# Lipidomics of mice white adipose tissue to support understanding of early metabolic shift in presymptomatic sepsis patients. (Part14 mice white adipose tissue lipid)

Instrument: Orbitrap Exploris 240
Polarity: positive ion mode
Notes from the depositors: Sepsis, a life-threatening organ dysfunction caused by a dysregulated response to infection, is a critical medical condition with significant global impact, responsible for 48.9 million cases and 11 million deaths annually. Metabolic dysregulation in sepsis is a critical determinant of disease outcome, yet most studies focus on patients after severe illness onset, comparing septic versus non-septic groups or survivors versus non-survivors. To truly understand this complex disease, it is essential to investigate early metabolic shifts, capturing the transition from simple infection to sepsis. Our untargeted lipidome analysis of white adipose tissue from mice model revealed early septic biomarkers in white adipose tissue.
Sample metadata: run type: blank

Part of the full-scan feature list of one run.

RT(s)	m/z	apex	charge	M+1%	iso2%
1262	680.869	1.3e5	-	-	-
1262	440.870	1.1e5	-	-	-
1262	838.840	1.1e5	-	-	-
1262	748.856	1.0e5	-	-	-
1262	644.832	1.0e5	-	-	-
1262	546.172	1.0e5	-	-	-
1262	514.876	9.5e4	-	-	-
1262	582.863	9.0e4	-	-	-
1262	508.858	8.9e4	-	-	-
1262	718.838	8.4e4	-	-	-
1262	650.849	8.3e4	-	-	-
1262	832.820	8.0e4	-	-	-
1262	674.852	7.8e4	-	-	-
1262	576.845	7.0e4	-	-	-
1262	215.125	6.8e4	-	-	-
1262	848.795	6.4e4	-	-	-
1262	786.826	6.0e4	-	-	-
1262	906.827	5.9e4	-	-	-
1262	692.835	5.5e4	-	-	-
1262	974.815	5.4e4	-	-	-
1262	854.812	5.2e4	-	-	-
1262	884.832	4.9e4	-	-	-
1263	304.895	2.2e5	-	-	-
1263	628.859	1.8e5	-	-	-
1263	696.846	1.4e5	-	-	-
1263	356.909	1.3e5	-	-	-
1263	764.834	1.2e5	-	-	-
1263	300.895	1.1e5	-	-	-
1263	606.865	8.0e4	-	-	-
1263	712.820	8.0e4	-	-	-
1263	900.808	7.0e4	-	-	-
1263	538.877	6.9e4	-	-	-
1263	368.883	6.4e4	-	-	-
1263	742.840	6.1e4	-	-	-
1263	826.804	5.4e4	-	-	-
1263	780.807	5.1e4	-	-	-
1263	946.803	5.0e4	-	-	-
1263	560.871	1.9e5	-	-	-
1263	220.935	1.9e5	-	-	-
1263	690.828	6.1e4	-	-	-
1263	504.858	5.3e4	-	-	-
1264	470.890	7.9e4	-	-	-
1264	622.841	6.5e4	-	-	-
1264	758.816	5.8e4	-	-	-
1264	402.902	1.0e5	-	-	-
1264	232.908	5.4e4	-	-	-
1265	430.854	5.8e4	-	-	-
1266	554.854	7.9e4	-	-	-
1267	362.866	8.7e4	-	-	-
1268	294.878	8.0e4	-	-	-
1269	434.853	4.9e4	-	-	-
1270	334.915	9.9e4	-	-	-
1270	418.880	1.6e5	-	-	-
1270	486.867	9.9e4	-	-	-
1270	379.014	9.0e4	-	-	-
1270	513.843	8.8e4	-	-	-
1271	616.825	4.8e4	-	-	-
1272	425.915	7.0e4	-	-	-
1273	464.873	6.8e4	-	-	-
1274	266.928	7.1e4	-	-	-
1274	396.885	5.8e4	-	-	-
1277	548.837	6.8e4	-	-	-
1280	610.808	4.9e4	-	-	-
1315	379.014	2.3e5	-	-	-
1315	415.212	1.1e5	-	-	-
1315	488.302	8.6e4	-	-	-
1315	389.397	6.9e4	-	-	-
